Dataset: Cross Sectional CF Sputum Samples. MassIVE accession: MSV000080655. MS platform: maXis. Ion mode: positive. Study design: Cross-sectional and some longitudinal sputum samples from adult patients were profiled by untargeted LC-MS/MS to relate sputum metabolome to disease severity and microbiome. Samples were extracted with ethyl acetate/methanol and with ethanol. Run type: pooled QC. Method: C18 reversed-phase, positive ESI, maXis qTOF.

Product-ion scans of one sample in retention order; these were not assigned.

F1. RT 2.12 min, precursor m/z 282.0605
91.0176,8.4
94.0342,7.9
117.0354,7.6
143.0571,7.6
152.1021,9.3
154.0414,14.2
167.0467,7.0
180.0501,8.8
180.9370,7.2
181.0680,7.5
182.0375,100.0
194.0394,7.5
198.1417,8.4
210.0334,73.6
210.0713,56.9
211.0396,12.6
211.0716,12.7
237.9691,11.0
238.0674,75.7
239.0689,23.9
240.0807,7.6
246.9963,7.6

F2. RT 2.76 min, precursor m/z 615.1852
125.0013,3.7
148.0176,3.1
279.0805,3.2
300.7375,4.8
301.0605,15.1
301.1168,3.9
302.0585,3.3
323.0534,3.5
333.0852,4.0
335.2070,5.8
337.0280,4.4
337.0919,100.0
337.2197,3.1
338.0952,16.0
338.1512,3.1
339.0969,3.1
373.0030,3.5
421.1536,4.0
458.1268,3.7
576.3137,3.3

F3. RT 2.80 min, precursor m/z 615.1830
263.7757,7.0
301.0544,45.4
302.0511,8.1
303.1000,7.8
329.1742,7.6
335.1237,7.9
337.0924,100.0
337.1402,13.8
338.0968,22.3
339.0973,9.3
339.1863,7.5
340.0766,7.3
355.9037,6.9
357.8980,7.9
371.0599,8.4
372.0716,9.1
454.9406,9.7
486.1094,8.4
517.1618,7.0
518.6910,12.3
606.9768,7.8
611.9827,8.1

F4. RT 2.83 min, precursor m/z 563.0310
157.9967,3.1
271.0232,6.6
292.9992,100.0
293.1487,3.1
293.9994,20.1
294.9949,21.9
295.1514,3.2
311.0113,8.1
312.0133,3.7
313.0691,3.1
363.0018,4.4

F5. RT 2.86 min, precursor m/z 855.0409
170.8803,9.4
271.0188,13.3
272.0147,8.9
292.9998,65.0
294.0077,10.8
310.9735,9.1
310.9998,8.9
314.7424,9.6
314.9830,100.0
315.9109,9.9
315.9881,25.2
316.9786,21.5
424.2760,10.8
573.1298,9.6
585.9697,8.7
587.0111,8.9
603.0188,11.6
605.0342,9.9
607.9933,10.4
618.9923,16.0
619.9839,10.3
637.0003,14.3

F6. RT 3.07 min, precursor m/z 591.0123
306.9889,100.0
307.9922,12.4
308.9862,31.5
325.0016,5.4

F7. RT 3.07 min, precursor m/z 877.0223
306.9890,100.0
307.9915,14.0
308.9862,31.7
309.9897,3.1
324.9984,3.1

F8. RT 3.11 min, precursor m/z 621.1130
125.9613,9.0
140.0528,6.4
199.7992,10.6
248.1382,7.0
276.0266,7.2
286.9971,6.5
306.9997,6.7
313.0519,7.8
320.8846,6.8
335.1652,6.8
336.9715,6.7
337.0923,100.0
337.1548,8.6
338.0955,15.0
340.2493,6.8
393.9628,11.8
402.0176,7.8
416.9335,6.8
450.8922,7.9
477.9978,7.5
502.9216,8.9
538.2088,7.1

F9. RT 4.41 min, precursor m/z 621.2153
110.0398,9.5
155.0423,15.8
188.0009,9.8
221.9385,8.9
259.9635,8.6
290.0057,9.7
290.9816,9.1
312.7142,8.6
313.0483,10.3
321.8217,8.4
322.0556,8.3
322.0896,100.0
322.1606,11.5
323.0947,28.9
337.0933,9.7
391.8504,12.3
421.2514,8.9
425.0709,10.6
458.9440,8.4
539.9943,11.1
558.0206,9.7
603.1923,10.6

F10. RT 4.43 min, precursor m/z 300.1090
76.9958,5.9
115.9216,6.7
131.0576,6.4
132.9126,4.8
143.0572,7.1
156.0614,5.9
162.8496,4.9
179.0724,5.5
184.0872,42.4
185.0914,16.6
201.9944,4.9
211.0224,5.9
212.0142,9.7
212.0874,27.6
212.1204,4.8
213.0888,18.3
224.0137,5.0
240.0831,9.8
268.0794,100.0
268.1562,4.8
269.0831,18.4
286.0910,11.0

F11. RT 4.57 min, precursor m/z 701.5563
61.0092,7.6
109.0678,7.8
120.1210,9.5
124.9701,9.7
172.0102,7.9
175.0089,7.6
184.0483,100.0
185.0466,8.4
186.0134,8.6
223.0417,10.2
271.0517,10.0
310.7381,7.6
339.2840,7.8
379.1534,8.6
438.7625,9.5
463.8932,8.7
495.4241,9.1
510.9332,7.6
516.0009,8.7
520.5220,8.3
530.9556,9.5
588.8560,11.4

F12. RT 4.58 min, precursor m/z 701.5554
97.0314,9.5
124.9790,10.7
158.0643,8.0
176.8524,8.0
184.0510,100.0
184.0850,8.0
185.0520,10.6
185.0818,9.0
212.9879,8.9
251.1538,10.7
260.8779,9.0
265.2374,10.1
292.0169,11.2
298.9713,9.7
327.1217,8.4
335.1237,8.7
339.2788,16.1
352.7792,9.5
417.8716,10.6
474.0575,9.7
582.1458,10.2
603.3926,9.4

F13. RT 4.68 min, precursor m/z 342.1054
184.8628,4.8
187.7829,4.8
212.0903,10.8
242.1019,5.7
258.0654,10.3
268.0812,100.0
269.0835,12.4
276.0795,11.0
286.0944,15.5
294.0868,17.3
298.0598,6.2
305.0670,6.1
314.0709,37.9
315.0915,4.6
316.0732,6.0
319.0859,6.8
328.0504,4.8
328.0880,36.3
333.0990,18.2
334.0826,24.9
335.0944,6.8
342.1060,26.2

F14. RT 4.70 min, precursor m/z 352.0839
115.0562,9.1
184.0847,12.5
212.0851,23.1
213.0914,11.2
243.1061,8.4
258.0600,18.6
268.0809,100.0
269.0836,21.4
276.0745,13.6
277.0814,12.0
280.0496,13.9
286.0880,14.8
294.0871,28.0
310.0831,7.9
314.0591,7.8
316.0711,33.9
328.0947,14.7
333.0851,8.8
334.0861,17.7
335.0834,11.6
336.1085,17.6
342.1036,15.7

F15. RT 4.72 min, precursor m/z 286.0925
82.1057,3.2
98.9865,3.5
184.0392,3.0
184.0886,70.5
184.1282,3.1
185.0887,9.7
186.0965,5.7
194.0878,3.2
197.0545,3.7
200.0662,3.3
200.0887,3.5
212.0864,53.8
213.0893,4.5
228.1269,3.3
233.2027,4.0
240.0866,3.7
241.0985,3.4
268.0800,100.0
269.0831,24.5
270.0864,6.0
286.0902,12.1

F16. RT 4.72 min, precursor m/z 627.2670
77.0255,6.7
134.9791,5.4
166.0597,6.2
212.0836,5.8
227.0622,4.9
268.0805,100.0
269.0864,22.5
270.0867,10.8
273.1111,5.5
286.0931,14.8
286.1430,4.9
312.9780,7.3
313.1207,7.7
314.1245,49.0
315.1328,5.1
336.1075,16.9
396.9434,4.7
408.0669,4.9
416.9375,5.3
419.0998,4.5
432.0301,5.3
541.7333,5.1

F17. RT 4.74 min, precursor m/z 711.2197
184.0580,5.0
268.0858,6.1
276.0727,4.2
297.1007,4.3
336.1094,12.2
336.9239,4.1
337.1125,5.5
346.0936,4.7
348.2903,4.3
352.1021,5.7
389.0652,4.9
397.9658,4.8
398.0811,48.4
398.1959,4.9
399.0809,12.5
402.0771,4.4
416.0933,100.0
417.0954,20.3
418.1079,9.9
435.0682,4.4
461.0630,4.3
711.2217,8.5

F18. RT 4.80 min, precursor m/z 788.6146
95.0482,5.9
138.1087,5.5
175.0220,5.8
180.0074,6.4
183.1501,8.1
184.0490,100.0
185.0507,12.2
186.0649,6.9
212.0864,6.1
225.0802,5.1
246.0973,5.3
268.0877,5.2
336.1138,14.2
339.2737,6.2
352.2790,5.4
354.2818,5.8
393.9685,5.2
521.3205,5.7
539.9856,5.1
603.5309,16.0
605.5378,17.7
788.6168,10.5

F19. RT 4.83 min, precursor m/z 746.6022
83.9104,9.6
106.0302,12.4
109.0803,9.4
124.9791,11.0
146.9527,9.1
148.9941,9.2
184.0501,100.0
185.0541,15.0
247.1434,10.7
266.1384,8.7
314.1187,9.7
336.1139,10.5
337.0847,10.0
491.3398,10.4
492.0628,10.7
504.3225,9.2
512.9531,11.4
576.4996,11.9
600.2375,9.2
605.5891,10.2
743.5785,8.7
746.5944,13.2

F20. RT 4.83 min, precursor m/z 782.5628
53.9059,7.2
101.0347,8.2
116.0138,7.9
124.9679,9.6
135.0438,7.9
146.9513,7.8
164.9624,8.0
167.0631,8.8
184.0490,100.0
201.0969,7.6
271.9658,11.8
336.1087,31.8
401.0098,8.5
469.3386,9.1
513.8629,8.2
553.2084,7.6
581.4076,7.5
599.5948,8.9
657.9921,8.5
766.2009,7.9
780.8022,7.8
782.5677,8.3

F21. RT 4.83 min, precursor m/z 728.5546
81.8806,12.8
97.0275,20.0
112.0852,16.2
129.0734,15.3
146.9816,15.7
164.9062,12.3
184.0486,100.0
204.0597,13.7
204.2301,17.5
231.1398,13.4
291.2870,15.0
317.8470,13.0
337.0997,13.9
339.2805,37.6
373.0620,13.4
392.2856,14.6
510.0486,13.4
548.9152,14.6
569.0684,16.2
589.5505,16.6
643.3981,13.2
667.0489,12.5

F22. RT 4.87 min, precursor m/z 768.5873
65.9707,8.9
86.0591,10.3
124.9656,9.7
134.9744,8.3
157.9892,8.9
176.0388,8.2
184.0499,100.0
185.0501,14.5
185.0774,8.3
233.0478,7.7
233.1297,7.9
288.0689,7.9
293.1900,7.7
423.8175,7.7
448.8848,9.6
518.9356,7.7
561.9626,10.1
563.5330,7.9
707.4852,13.3
709.5201,9.9
710.5143,9.2
768.5831,7.8

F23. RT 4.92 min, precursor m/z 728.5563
95.0467,18.6
134.9743,12.3
184.0490,100.0
185.0546,21.7
199.0185,12.3
256.8346,11.9
294.3041,14.4
308.2826,11.3
334.9888,11.9
337.2642,49.8
339.2803,17.4
340.2882,11.9
392.2792,32.4
393.2879,13.6
444.0540,13.0
464.3169,12.5
530.0578,12.1
586.1813,12.3
612.2286,11.7
634.1978,11.5
648.9966,11.5
728.5466,11.7

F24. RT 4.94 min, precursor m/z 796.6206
134.9759,10.9
136.0902,12.2
146.9598,10.9
168.0384,10.2
176.9025,11.3
184.0487,100.0
185.0574,23.6
197.0573,10.3
245.1812,12.9
265.0884,10.9
363.9752,10.0
366.1327,14.2
384.7247,10.0
401.3002,12.0
449.2050,10.9
460.9264,10.5
522.6558,11.3
571.3513,10.9
615.0946,11.8
647.0739,10.7
735.5266,10.9
794.5263,10.3

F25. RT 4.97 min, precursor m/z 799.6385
136.0415,9.9
171.0078,9.2
184.0504,100.0
184.0744,13.5
185.0519,16.8
186.1545,10.3
203.0753,9.9
204.0682,12.6
233.0237,11.5
233.0601,11.2
245.1190,9.4
270.1786,13.1
279.0439,10.3
310.7627,12.7
393.2804,10.4
502.5293,9.9
542.2703,10.8
590.8599,9.2
592.5378,10.4
623.3516,11.2
629.5063,10.8
675.6920,9.6

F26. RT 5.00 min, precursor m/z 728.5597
86.0591,10.9
109.0676,11.7
114.0876,13.0
123.0888,11.0
124.9700,9.3
135.0853,13.9
146.9526,10.3
163.9856,14.4
169.0683,9.6
176.1127,9.6
184.0496,100.0
200.1139,10.3
266.8846,9.4
307.2897,9.4
309.2922,10.0
337.2599,37.4
339.2760,13.2
340.2723,16.7
362.2590,11.7
392.2939,14.4
392.8662,10.3
521.4520,10.7

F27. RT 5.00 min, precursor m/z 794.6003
117.0440,10.9
165.1359,11.2
169.0761,12.5
183.1312,10.5
184.0497,100.0
185.0508,12.3
186.0578,17.3
194.9778,10.5
242.9169,9.5
311.1130,13.7
328.9796,12.1
398.7593,11.8
453.8474,9.1
540.8542,8.9
603.5925,12.3
605.5444,13.2
606.5438,20.4
608.5599,10.0
735.5150,9.6
747.8392,9.1
792.5997,10.9
794.5954,22.0

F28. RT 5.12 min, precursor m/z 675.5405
115.0455,9.5
134.9745,10.1
176.0443,12.9
181.0655,9.5
184.0500,100.0
185.0521,11.9
187.0835,13.7
188.9892,9.9
212.9822,13.5
217.8671,11.5
219.0336,10.5
243.1248,11.3
246.1255,12.5
336.1035,10.7
339.0366,10.1
395.9184,11.7
406.1497,11.3
472.8984,9.7
487.0055,9.7
511.4683,11.3
545.1212,10.3
572.4404,9.7

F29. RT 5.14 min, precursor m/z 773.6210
75.0622,6.5
121.0468,6.9
124.9657,6.0
125.0991,5.0
146.9516,11.3
176.0468,6.3
184.0502,100.0
185.0540,5.9
230.0589,5.5
339.2708,6.1
342.3022,5.3
353.2873,7.1
399.1884,6.8
435.8608,5.7
451.1244,5.8
539.3392,5.4
573.7870,5.4
591.5541,5.7
601.5043,7.0
603.5782,6.8
622.2600,5.7
635.5357,5.1

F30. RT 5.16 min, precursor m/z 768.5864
91.8638,5.5
120.9353,5.4
124.9720,5.8
134.9721,7.3
146.9525,6.4
147.9522,5.4
184.0499,100.0
185.0476,14.4
186.0516,5.1
194.9852,6.0
209.9954,5.4
223.9958,6.2
231.0127,5.0
262.2379,5.3
294.8093,6.0
389.2888,6.0
390.2857,4.9
459.2251,6.0
524.2706,5.6
709.5259,6.3
724.4909,5.5
768.5800,11.0

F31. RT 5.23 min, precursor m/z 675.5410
86.0580,16.7
119.9687,8.0
153.0282,7.3
184.0494,100.0
185.0606,5.6
197.1050,6.0
256.0678,9.3
280.2443,6.3
324.7605,7.6
360.1212,7.2
364.0327,4.8
367.2563,6.9
379.2275,6.0
390.1213,5.3
447.1225,6.3
467.9016,4.8
472.9161,5.3
493.2546,4.9
502.8909,5.9
545.1819,7.5
561.6431,5.3
591.5855,5.6

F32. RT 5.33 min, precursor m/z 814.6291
138.0269,4.9
146.9537,8.0
173.1228,4.7
184.0495,100.0
184.0814,4.9
185.0521,10.1
186.0540,7.1
207.9764,15.1
219.0835,4.9
225.0741,4.6
300.1101,4.9
339.2791,5.8
341.2976,6.1
356.0576,5.2
549.2453,5.6
606.5678,4.6
633.5222,5.7
723.5331,4.8
782.7079,4.6
810.6003,5.0
812.5241,4.9
814.6230,6.9

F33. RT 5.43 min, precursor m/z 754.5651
120.0468,8.5
146.9525,18.9
152.0186,9.1
184.0499,100.0
185.0480,8.6
270.1585,9.0
306.9574,9.9
307.0898,9.0
337.2649,16.0
338.2715,10.4
339.2778,10.0
362.2681,7.8
392.2775,13.1
416.2833,9.0
420.1989,9.0
569.4399,11.6
570.4982,7.8
574.4722,10.9
613.5497,17.8
614.5500,20.7
695.4758,11.2
709.5166,7.9

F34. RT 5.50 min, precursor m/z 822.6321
126.0238,6.1
146.9527,6.3
162.0286,6.1
184.0150,8.7
184.0505,100.0
185.0512,8.6
198.9526,6.9
232.9569,6.9
346.1494,8.2
381.2119,7.3
508.9627,7.6
555.2771,6.3
633.4778,8.2
635.5309,7.0
665.1506,6.8
755.5326,6.9
768.5822,9.2
795.6255,7.1
818.5938,10.8
819.4984,10.8
820.6260,6.9
822.6234,10.0

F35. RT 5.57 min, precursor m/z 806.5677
86.0598,10.7
121.0710,6.1
124.9702,9.4
135.0831,6.8
138.0224,6.8
140.0387,5.7
146.9531,8.2
148.9577,6.0
164.9675,5.7
170.8311,6.8
184.0493,100.0
184.0824,7.1
185.0558,13.6
207.9880,7.1
362.2729,5.9
576.8724,5.5
603.5101,5.5
621.4671,7.4
625.5157,6.6
664.4689,5.5
751.5253,6.2
806.5775,7.5

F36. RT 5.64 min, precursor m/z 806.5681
79.0157,7.4
82.9041,5.3
99.0456,5.3
135.0852,5.6
142.9096,5.3
146.9521,13.4
147.0875,4.8
184.0495,100.0
185.0515,9.1
280.1738,6.5
294.0106,5.7
333.2045,5.2
337.2777,5.2
361.2599,5.0
415.2177,5.7
605.5364,6.1
625.5206,10.5
626.5164,5.2
627.5248,6.7
666.4833,4.8
745.5790,5.1
751.5213,9.5

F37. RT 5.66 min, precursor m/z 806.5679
121.0731,5.9
124.9654,4.9
140.0368,6.0
146.9578,9.9
165.8907,5.0
167.0219,5.1
184.0497,100.0
185.0581,12.7
207.9735,6.2
258.0853,5.0
264.0699,5.1
339.2855,5.8
366.0530,4.9
389.2928,6.2
623.5004,7.0
625.5118,5.3
627.5456,7.2
749.5033,5.0
751.5109,5.9
752.5495,7.1
804.5377,5.6
806.5685,14.6

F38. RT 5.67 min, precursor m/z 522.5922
69.0859,9.5
168.0179,12.5
176.0627,7.4
177.0878,7.8
184.0490,26.0
210.9386,9.9
265.2310,7.4
270.2980,9.7
282.2745,7.8
313.1821,10.7
337.0810,12.1
338.1074,12.9
339.2855,9.5
341.2878,10.1
353.2051,8.3
379.0103,10.7
385.2866,8.5
452.2863,8.7
459.3488,9.9
463.2000,8.7
518.5285,7.6
522.5883,100.0

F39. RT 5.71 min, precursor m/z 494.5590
148.9915,8.8
194.1098,8.8
204.9352,14.1
229.1850,15.5
234.9302,8.6
242.2635,14.1
243.2672,9.3
268.2928,12.4
270.2927,8.6
271.3003,12.6
277.2035,12.4
288.9333,14.1
291.8129,13.1
297.2480,8.4
301.1235,12.6
311.2392,9.3
322.3318,9.5
335.1926,9.3
363.1638,12.9
365.1632,11.2
408.2072,11.9
494.5568,100.0

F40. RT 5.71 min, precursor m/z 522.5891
88.0015,9.2
129.0303,12.9
133.9851,12.2
140.0409,8.3
184.0498,21.6
217.0401,12.9
225.2233,11.8
236.2210,10.3
237.9015,11.6
243.1122,11.6
247.0868,12.9
270.3090,16.3
275.1913,12.2
296.8711,11.1
302.1213,11.8
317.1417,9.9
337.0998,10.3
341.3169,12.0
375.1573,10.1
481.2826,9.0
520.5721,9.9
522.5893,100.0

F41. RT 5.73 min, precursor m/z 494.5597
121.9630,8.5
166.0545,9.8
171.9971,9.8
175.0089,12.4
176.0467,7.0
184.0506,8.7
201.9604,11.8
226.0685,7.8
242.2264,7.7
242.2759,7.7
250.2344,10.3
270.3090,6.3
280.2105,6.3
301.1235,9.6
333.1867,16.0
337.2559,11.2
389.2494,9.1
396.3889,7.8
415.6514,8.4
455.5006,11.2
478.4259,9.4
494.5553,100.0

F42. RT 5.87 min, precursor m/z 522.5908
107.0133,5.1
126.0752,5.5
133.0456,8.5
137.0989,8.5
184.0528,7.7
209.0660,5.0
231.0310,4.4
266.2552,5.3
268.2736,6.1
270.2928,5.1
271.3040,5.0
311.8046,5.2
337.0848,5.5
343.9891,5.7
352.2830,5.3
372.1987,5.7
408.5010,5.3
433.0475,4.5
465.2347,5.8
478.2483,4.8
520.5644,8.4
522.5925,100.0

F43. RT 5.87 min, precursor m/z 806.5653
97.0295,4.3
97.0667,4.6
104.0736,4.2
142.0885,6.2
146.9546,19.9
169.0763,4.2
184.0504,100.0
185.0558,11.7
417.0311,5.2
497.4043,4.2
599.4976,6.3
621.4820,6.1
625.5125,9.8
627.5294,7.6
748.4926,4.2
749.5109,7.5
750.5137,6.5
751.5278,8.7
802.6728,4.8
804.5414,5.3
804.5929,7.0
806.5657,18.9

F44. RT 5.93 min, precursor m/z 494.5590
82.9023,7.7
122.9731,4.8
178.7798,3.1
184.0499,7.0
197.1466,4.3
242.2661,8.4
243.2828,6.6
251.0308,4.1
270.2699,4.1
296.1283,3.9
314.9329,4.5
320.3121,3.8
337.1027,4.8
364.1611,4.2
392.3503,5.3
421.4471,3.9
435.7402,5.4
458.0797,4.0
476.3802,4.8
492.7506,6.5
492.9271,4.1
494.5571,100.0

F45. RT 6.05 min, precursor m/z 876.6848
123.0856,11.3
164.9726,11.5
174.8171,15.2
184.0502,100.0
185.0520,12.6
336.0963,11.7
601.5094,12.0
603.5236,14.4
603.5673,15.6
670.4110,12.4
754.6071,13.3
810.5734,16.7
814.5782,11.3
815.5829,12.8
816.5925,20.2
816.7123,13.1
817.5970,21.7
818.6183,12.8
819.6129,15.7
865.6394,13.3
872.6310,13.1
876.6786,23.1

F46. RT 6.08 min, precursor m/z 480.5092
95.0474,12.2
102.0567,13.8
133.0593,18.9
138.0340,15.9
167.0631,15.7
182.9726,11.8
223.0833,14.3
228.2080,13.1
228.2681,11.5
256.2458,16.4
268.1790,13.1
270.8391,12.2
284.2923,10.8
292.1665,12.9
292.2153,10.8
318.1731,10.8
337.1029,12.0
363.2589,11.1
421.2433,11.5
464.5034,12.2
478.3829,18.0
480.5103,100.0

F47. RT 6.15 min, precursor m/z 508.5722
89.0364,14.7
111.0874,15.7
141.0405,13.5
142.0933,15.7
144.1151,13.0
230.0439,14.2
238.1288,13.7
256.2492,25.3
257.2473,15.2
270.2963,15.9
271.0911,13.7
284.2798,21.2
293.2618,14.5
301.1169,13.7
325.2620,17.1
339.1392,14.0
385.2205,14.7
474.1704,12.5
492.5216,12.5
503.8718,16.6
506.5242,15.9
508.5717,100.0

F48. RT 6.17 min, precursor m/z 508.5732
88.0352,9.8
102.0607,11.1
180.1463,9.8
217.0051,8.3
240.0162,10.2
255.2252,9.6
256.2456,8.2
282.3013,7.0
284.2788,15.2
285.2753,12.2
312.0678,10.0
341.3540,6.3
348.2052,8.3
361.1779,6.9
403.3220,6.9
409.1761,14.3
420.0406,11.3
492.5435,9.3
493.5499,7.4
496.3495,7.8
506.5294,10.0
508.5664,100.0

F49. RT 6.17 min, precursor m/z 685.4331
86.0574,12.1
117.0613,15.1
135.0877,13.4
184.0490,100.0
189.0438,10.8
233.2027,15.1
326.1014,11.0
339.2745,10.6
389.3046,10.2
399.2798,9.1
469.9718,11.5
491.0445,9.1
500.2546,12.3
503.5816,10.8
552.3301,11.9
554.3358,10.4
588.4269,10.0
609.3953,10.2
650.0510,9.5
664.2689,11.9
664.4277,12.1
685.4318,49.3

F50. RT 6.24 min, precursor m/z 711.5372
181.0681,12.1
184.0492,100.0
185.0530,19.1
186.0578,22.8
216.0777,15.4
259.1436,13.2
333.2376,12.3
348.3350,12.1
371.0028,14.0
392.2756,12.8
528.4718,38.9
530.4886,19.1
652.4593,31.3
653.4573,27.8
654.4578,11.7
667.2281,22.2
668.2285,13.2
669.2162,24.3
669.2498,21.8
670.2333,14.8
709.4381,12.3
711.5376,22.8

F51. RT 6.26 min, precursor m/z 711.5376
88.9070,11.3
104.0757,8.9
121.0732,11.8
133.0549,13.8
146.9540,35.1
184.0509,100.0
185.0554,11.3
260.2235,10.7
269.2026,8.5
309.2298,9.0
319.0215,12.3
508.4654,8.1
509.4807,8.7
528.4742,13.7
529.4731,24.1
573.4924,10.4
642.4800,8.1
652.4668,17.1
655.4581,11.3
666.4722,9.0
668.2375,12.9
711.5311,11.8

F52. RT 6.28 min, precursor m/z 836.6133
86.0574,15.6
146.9537,26.8
184.0502,100.0
185.0539,16.9
203.1577,7.8
207.9780,11.6
265.2344,7.2
269.2255,7.2
363.2745,7.1
474.3669,7.4
578.5201,9.8
630.5399,8.0
652.5240,13.6
653.5421,14.2
654.5435,8.5
666.4877,9.9
667.5126,8.0
726.5533,7.3
768.5934,10.9
775.5255,8.4
777.5304,22.8
836.6110,38.4

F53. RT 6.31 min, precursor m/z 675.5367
86.0615,12.5
97.0667,9.8
104.0736,12.4
133.0640,11.8
134.0567,10.3
147.0878,11.4
166.0701,10.5
184.0502,100.0
185.0479,13.3
195.1059,11.1
225.1461,9.6
280.2475,9.4
311.2503,14.4
337.0812,9.0
347.0452,9.0
389.2852,11.3
410.3756,9.6
415.2346,9.4
453.2299,9.2
495.2555,11.6
535.4869,11.8
551.3120,24.5

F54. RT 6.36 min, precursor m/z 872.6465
146.9547,18.1
172.9975,6.2
184.0501,100.0
207.1100,7.8
213.0929,12.7
286.2972,7.0
337.0994,7.2
666.4767,7.7
725.5645,13.5
726.5709,8.5
743.5681,6.2
755.6454,6.2
811.5584,6.6
812.5576,7.5
812.6232,8.3
813.7158,7.5
814.6014,7.5
815.5844,20.5
816.5979,11.8
817.6014,7.7
870.6353,14.1
872.6434,11.8

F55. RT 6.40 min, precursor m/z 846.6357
53.0114,3.8
86.0574,5.0
184.0493,100.0
185.0559,4.9
283.2477,4.5
343.3186,4.1
466.5438,6.4
586.4810,4.1
643.5974,4.6
662.5609,4.2
663.5581,4.1
711.5267,4.1
726.5642,4.2
782.5590,5.3
785.5416,5.1
787.5673,10.4
788.4819,4.0
788.5550,10.1
789.5757,17.2
790.5859,4.7
844.6176,9.3
846.6390,6.7

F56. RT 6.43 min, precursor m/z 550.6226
116.9602,11.7
158.0694,12.4
178.0947,12.6
227.1222,11.2
228.2292,12.1
270.3094,11.4
284.2756,11.0
285.2049,12.8
285.2787,17.0
289.2684,11.7
296.2586,11.9
298.3359,10.5
325.7247,16.1
380.8860,12.1
441.2064,16.6
509.5594,15.8
521.4435,10.5
522.3837,11.7
533.4692,11.7
544.5876,10.7
548.4263,11.4
550.6208,100.0

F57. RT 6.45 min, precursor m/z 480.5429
87.0063,6.6
99.0813,4.8
102.0567,9.6
106.0322,4.7
107.0380,6.2
148.0611,4.4
214.2258,5.8
223.0358,5.7
226.2301,5.3
228.2159,5.1
228.2501,4.3
254.2710,5.2
254.2912,4.8
256.2481,11.3
270.1001,4.7
282.2645,5.7
291.1512,6.2
336.1144,4.8
394.7917,5.0
426.4205,4.7
442.2382,4.4
480.5416,100.0

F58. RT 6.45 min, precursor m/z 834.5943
146.9532,29.8
184.0495,100.0
185.0501,16.8
203.1538,6.2
207.9766,9.6
277.1905,6.2
361.2609,7.2
623.1231,6.5
631.5653,6.7
651.5446,13.6
653.5474,10.3
653.5975,6.5
768.5718,9.3
773.4996,7.0
773.6262,6.3
774.5819,6.6
775.5221,9.3
777.5323,11.3
811.5956,7.4
831.6012,8.2
832.5848,7.2
834.6005,17.3

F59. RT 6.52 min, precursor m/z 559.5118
97.0667,12.9
135.9581,7.5
219.1220,8.2
225.0685,9.5
245.1192,7.5
246.1724,9.5
265.1243,12.2
283.1003,10.8
286.2938,8.4
301.0445,7.8
301.1066,8.4
301.9490,11.2
315.0885,10.5
353.3548,21.7
356.0618,15.1
369.4232,9.3
419.2222,9.0
424.2888,12.3
556.3927,11.2
556.5662,10.7
557.4342,8.6
559.5079,100.0

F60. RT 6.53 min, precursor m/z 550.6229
107.0133,7.9
109.0637,8.0
117.0613,9.9
223.0466,19.2
225.0217,17.2
256.2430,9.0
266.9824,8.9
270.3127,9.3
283.2456,8.3
298.3222,8.5
310.2864,8.5
323.1429,12.9
331.1507,8.5
355.0597,11.2
412.1172,9.2
471.3435,12.8
502.5117,9.9
508.5458,10.0
534.5568,18.7
548.3333,8.6
548.6172,12.3
550.6234,100.0

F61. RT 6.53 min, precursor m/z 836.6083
86.0602,19.6
146.9532,32.5
173.0602,12.5
184.0496,100.0
186.0515,15.7
283.9807,12.7
361.2635,18.6
385.2634,17.3
467.2480,16.4
505.3455,12.5
522.5903,20.5
526.3304,14.7
649.4995,19.4
651.5205,38.9
652.5256,20.0
654.5488,26.3
768.5733,23.5
775.5283,22.3
776.5134,13.3
779.6041,17.7
834.5980,61.1
836.6129,33.7

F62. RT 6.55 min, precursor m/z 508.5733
79.0142,3.7
83.0437,4.1
97.0648,3.7
102.0568,3.4
130.0966,4.0
133.0594,5.7
157.0637,4.4
157.0936,3.7
170.0213,3.6
187.0863,3.8
204.0087,3.6
255.2699,3.5
256.2433,7.9
270.2964,3.7
282.2948,3.5
284.2781,10.6
285.2856,3.6
395.9701,3.6
444.2183,4.2
463.7397,4.2
506.5578,5.6
508.5757,100.0

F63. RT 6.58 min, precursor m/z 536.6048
75.0605,8.7
184.0637,9.1
217.2338,10.0
223.1013,10.6
229.9205,8.1
256.2460,11.1
269.8064,7.8
272.2382,7.8
281.2776,11.1
282.2630,100.0
283.2687,20.1
284.3160,11.7
299.2916,11.9
310.1465,8.8
357.2597,8.4
494.5225,8.3
497.2700,14.0
519.5164,8.0
520.6135,8.3
534.2183,8.7
534.6227,9.7
536.6047,93.9
